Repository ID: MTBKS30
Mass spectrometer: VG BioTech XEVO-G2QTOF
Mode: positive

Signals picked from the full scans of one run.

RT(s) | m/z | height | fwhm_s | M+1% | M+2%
680 | 661.424 | 8.1e2 | 1 | - | -
680 | 671.263 | 5.9e2 | 1 | 48 | -
680 | 384.348 | 8.4e2 | 1 | - | -
680 | 142.119 | 5.3e2 | 1 | - | -
680 | 236.144 | 5.2e2 | 3 | - | -
680 | 663.238 | 1.3e3 | 1 | - | -
680 | 104.107 | 1.1e3 | 12 | - | -
680 | 224.165 | 9.5e2 | 5 | - | -
680 | 207.158 | 5.4e2 | 2 | - | -
680 | 589.251 | 4.8e2 | 1 | - | -
680 | 525.231 | 5.4e2 | 1 | - | -
680 | 640.278 | 5.2e2 | 1 | - | -
680 | 236.139 | 5.0e2 | 1 | - | -
681 | 591.258 | 5.1e2 | 4 | - | -
681 | 422.311 | 6.0e2 | 2 | - | -
681 | 622.281 | 1.5e3 | 1 | - | -
681 | 589.242 | 6.4e2 | 1 | - | -
681 | 254.154 | 5.8e2 | 2 | - | -
681 | 639.270 | 5.1e2 | 1 | - | -
682 | 599.429 | 6.3e2 | 1 | - | -
682 | 829.483 | 5.1e2 | 1 | 83 | -
682 | 124.089 | 4.9e2 | 1 | - | -
682 | 171.151 | 6.6e2 | 2 | - | -
682 | 661.402 | 6.6e2 | 1 | - | -
682 | 153.138 | 7.2e2 | 2 | - | -
682 | 525.227 | 6.1e2 | 2 | - | -
682 | 207.159 | 5.6e2 | 1 | - | -
682 | 236.142 | 5.5e2 | 1 | - | -
682 | 525.214 | 6.1e2 | 1 | - | -
682 | 349.178 | 5.0e2 | 2 | - | -
683 | 240.161 | 6.1e2 | 3 | - | -
683 | 245.116 | 8.0e2 | 0 | - | -
683 | 354.410 | 6.1e2 | 3 | 31 | -
683 | 639.286 | 1.6e3 | 1 | - | -
683 | 245.113 | 5.7e2 | 1 | - | -
684 | 673.275 | 5.4e2 | 2 | - | -
684 | 694.285 | 1.0e3 | 2 | 41 | -
684 | 1261.575 | 5.4e2 | 1 | - | -
684 | 608.364 | 1.3e3 | 1 | - | -
684 | 637.263 | 8.8e2 | 1 | - | -
684 | 701.279 | 5.1e2 | 2 | - | -
684 | 624.293 | 1.0e3 | 3 | - | -
684 | 274.641 | 6.1e2 | 2 | 24 | -
684 | 621.263 | 5.6e2 | 1 | - | -
684 | 608.197 | 5.2e2 | 2 | - | -
684 | 607.583 | 1.0e3 | 2 | - | -
684 | 657.285 | 1.0e3 | 1 | - | -
684 | 1229.561 | 8.7e2 | 1 | - | -
684 | 1257.564 | 8.4e2 | 3 | 59 | -
684 | 638.274 | 1.4e3 | 2 | - | -
684 | 1212.559 | 1.0e3 | 3 | - | -
684 | 673.292 | 7.1e2 | 3 | 55 | -
684 | 1261.550 | 5.8e2 | 1 | - | -
685 | 695.296 | 5.3e2 | 0 | 44 | -
685 | 671.271 | 1.2e3 | 1 | - | -
685 | 1212.573 | 1.1e3 | 1 | - | -
685 | 274.139 | 1.6e3 | 4 | - | -
685 | 608.232 | 1.5e3 | 3 | 30 | -
685 | 1253.569 | 8.8e2 | 4 | - | -
685 | 1254.534 | 8.1e2 | 2 | - | -
685 | 672.273 | 5.8e2 | 2 | - | -
685 | 1258.555 | 5.3e2 | 2 | - | -
685 | 1262.563 | 6.8e2 | 3 | - | -
685 | 1253.526 | 1.6e3 | 4 | - | -
685 | 640.299 | 9.6e2 | 2 | 48 | -
685 | 701.288 | 6.3e2 | 2 | - | -
685 | 653.282 | 7.2e2 | 2 | 31 | -
685 | 621.273 | 5.3e2 | 3 | - | -
687 | 299.199 | 5.2e2 | 4 | - | -
687 | 1254.508 | 4.8e2 | 2 | - | -
687 | 637.300 | 1.3e3 | 1 | - | -
687 | 130.158 | 5.9e2 | 2 | - | -
687 | 607.229 | 7.8e2 | 1 | - | -
687 | 171.148 | 5.6e2 | 4 | - | -
687 | 675.253 | 5.9e2 | 1 | - | -
687 | 648.254 | 5.2e2 | 5 | - | -
687 | 655.267 | 1.0e3 | 1 | - | -
687 | 648.243 | 5.9e2 | 2 | 18 | -
687 | 1252.559 | 9.2e2 | 1 | - | -
687 | 338.338 | 5.0e2 | 3 | - | -
687 | 124.089 | 4.8e2 | 2 | - | -
688 | 245.117 | 9.9e2 | 4 | - | -
688 | 338.343 | 6.3e2 | 3 | - | -
688 | 245.111 | 6.7e2 | 0 | 19 | -
688 | 224.164 | 5.9e2 | 1 | - | -
688 | 610.293 | 8.5e2 | 1 | - | -
688 | 1213.570 | 7.8e2 | 1 | 73 | -
688 | 610.312 | 6.3e2 | 1 | - | -
688 | 637.310 | 5.2e2 | 1 | 34 | 15
688 | 1251.557 | 7.8e2 | 1 | - | -
689 | 637.296 | 4.8e2 | 1 | - | -
689 | 651.279 | 6.1e2 | 2 | - | -
689 | 289.149 | 4.8e2 | 1 | - | -
689 | 124.088 | 7.3e2 | 2 | - | -
689 | 897.603 | 5.6e2 | 1 | - | -
690 | 897.572 | 8.3e2 | 1 | - | -
690 | 284.295 | 1.0e3 | 3 | 27 | -
690 | 653.300 | 5.3e2 | 2 | - | -
690 | 279.159 | 8.3e2 | 1 | 18 | -
690 | 167.036 | 9.2e2 | 3 | - | -
690 | 942.610 | 6.1e2 | 1 | - | -
690 | 431.241 | 6.0e2 | 4 | - | -
690 | 236.142 | 5.3e2 | 1 | - | -
690 | 898.595 | 1.1e3 | 1 | - | -
690 | 436.344 | 5.8e2 | 3 | - | -
690 | 171.150 | 5.3e2 | 4 | - | -
690 | 985.650 | 4.8e2 | 2 | - | -
691 | 336.329 | 1.3e3 | 1 | 22 | -
691 | 167.032 | 8.8e2 | 2 | - | -
691 | 899.592 | 5.6e2 | 1 | 41 | -
691 | 354.409 | 5.6e2 | 7 | - | -
691 | 289.142 | 7.4e2 | 2 | - | -
691 | 565.151 | 5.0e2 | 1 | - | -
691 | 409.272 | 6.5e2 | 2 | - | -
692 | 941.625 | 1.4e3 | 1 | - | -
692 | 279.161 | 8.9e2 | 2 | - | -
692 | 811.544 | 5.9e2 | 2 | - | -
692 | 245.119 | 9.9e2 | 1 | - | -
692 | 941.612 | 1.5e3 | 5 | - | -
692 | 721.497 | 1.1e3 | 1 | - | -
692 | 354.407 | 7.8e2 | 1 | - | -
693 | 810.545 | 1.6e3 | 6 | - | -
693 | 289.143 | 6.8e2 | 6 | - | -
693 | 855.559 | 7.0e2 | 0 | - | -
693 | 899.593 | 9.0e2 | 2 | 32 | -
693 | 767.526 | 7.0e2 | 1 | - | -
693 | 338.342 | 5.8e2 | 2 | - | -
693 | 722.492 | 1.4e3 | 2 | - | -
693 | 788.614 | 6.8e2 | 1 | - | -
693 | 609.305 | 4.8e2 | 2 | - | -
693 | 633.442 | 1.2e3 | 1 | - | -
693 | 281.291 | 6.3e2 | 1 | - | -
693 | 767.510 | 5.6e2 | 1 | 39 | -
693 | 409.274 | 5.3e2 | 1 | - | -
693 | 942.621 | 8.2e2 | 3 | - | -
693 | 898.592 | 1.6e3 | 3 | - | -
693 | 656.531 | 7.0e2 | 1 | 60 | -
693 | 490.290 | 6.5e2 | 4 | 51 | -
693 | 701.560 | 5.8e2 | 3 | - | -
694 | 854.555 | 1.2e3 | 1 | - | -
694 | 832.630 | 7.4e2 | 1 | - | -
694 | 723.495 | 6.9e2 | 1 | - | -
694 | 142.122 | 5.3e2 | 2 | - | -
694 | 589.400 | 1.1e3 | 0 | - | -
694 | 899.608 | 6.0e2 | 1 | - | -
694 | 634.453 | 5.1e2 | 1 | - | -
694 | 678.481 | 8.2e2 | 2 | - | -
694 | 678.463 | 1.6e3 | 4 | 44 | -
694 | 723.486 | 7.2e2 | 5 | 28 | -
694 | 354.410 | 6.0e2 | 1 | - | -
694 | 811.534 | 7.1e2 | 1 | - | -
694 | 854.575 | 1.6e3 | 1 | 43 | 15
694 | 634.434 | 1.2e3 | 2 | 47 | 15
694 | 289.148 | 6.1e2 | 1 | - | -
695 | 941.620 | 1.3e3 | 4 | 49 | 26
695 | 545.389 | 7.4e2 | 1 | - | -
695 | 590.404 | 6.5e2 | 1 | - | -
695 | 586.467 | 5.6e2 | 2 | - | -
695 | 657.539 | 4.9e2 | 4 | - | -
695 | 146.981 | 1.0e3 | 8 | - | -
695 | 744.586 | 8.3e2 | 4 | 41 | -
695 | 568.492 | 8.0e2 | 1 | - | -
695 | 590.416 | 9.2e2 | 1 | - | -
695 | 788.603 | 7.0e2 | 3 | - | -
695 | 524.463 | 5.5e2 | 1 | - | -
695 | 700.561 | 1.3e3 | 3 | - | -
695 | 741.346 | 9.9e2 | 1 | 37 | -
695 | 760.398 | 7.2e2 | 1 | - | -
695 | 524.443 | 4.9e2 | 1 | - | -
695 | 810.530 | 8.2e2 | 1 | - | -
695 | 634.452 | 6.8e2 | 1 | - | -
696 | 792.569 | 1.0e3 | 1 | 58 | 26
696 | 788.465 | 1.4e3 | 2 | - | -
696 | 656.531 | 1.2e3 | 2 | - | -
696 | 720.382 | 1.1e3 | 2 | - | -
696 | 832.634 | 6.8e2 | 2 | - | -
696 | 480.425 | 5.0e2 | 1 | - | -
696 | 722.486 | 1.5e3 | 3 | - | -
696 | 817.556 | 5.3e2 | 2 | - | -
696 | 741.355 | 1.0e3 | 1 | - | -
696 | 354.410 | 6.4e2 | 2 | - | -
696 | 546.396 | 6.5e2 | 2 | - | -
696 | 552.483 | 5.5e2 | 1 | - | -
696 | 490.292 | 5.0e2 | 2 | - | -
696 | 788.456 | 1.1e3 | 2 | - | -
696 | 680.343 | 7.0e2 | 1 | 61 | -
696 | 546.373 | 5.0e2 | 2 | - | -
696 | 612.506 | 1.3e3 | 3 | - | -
696 | 568.478 | 9.8e2 | 4 | - | -
696 | 792.565 | 1.4e3 | 1 | - | -
696 | 781.372 | 7.5e2 | 4 | - | -
696 | 679.458 | 6.4e2 | 3 | - | -
696 | 854.551 | 5.8e2 | 1 | - | -
696 | 508.456 | 5.5e2 | 2 | - | -
697 | 898.599 | 1.1e3 | 1 | - | -
697 | 524.453 | 7.8e2 | 3 | - | -
697 | 457.329 | 1.4e3 | 4 | 28 | 16
697 | 634.439 | 1.2e3 | 2 | 32 | -
697 | 788.613 | 6.8e2 | 3 | - | -
697 | 586.455 | 1.4e3 | 4 | - | -
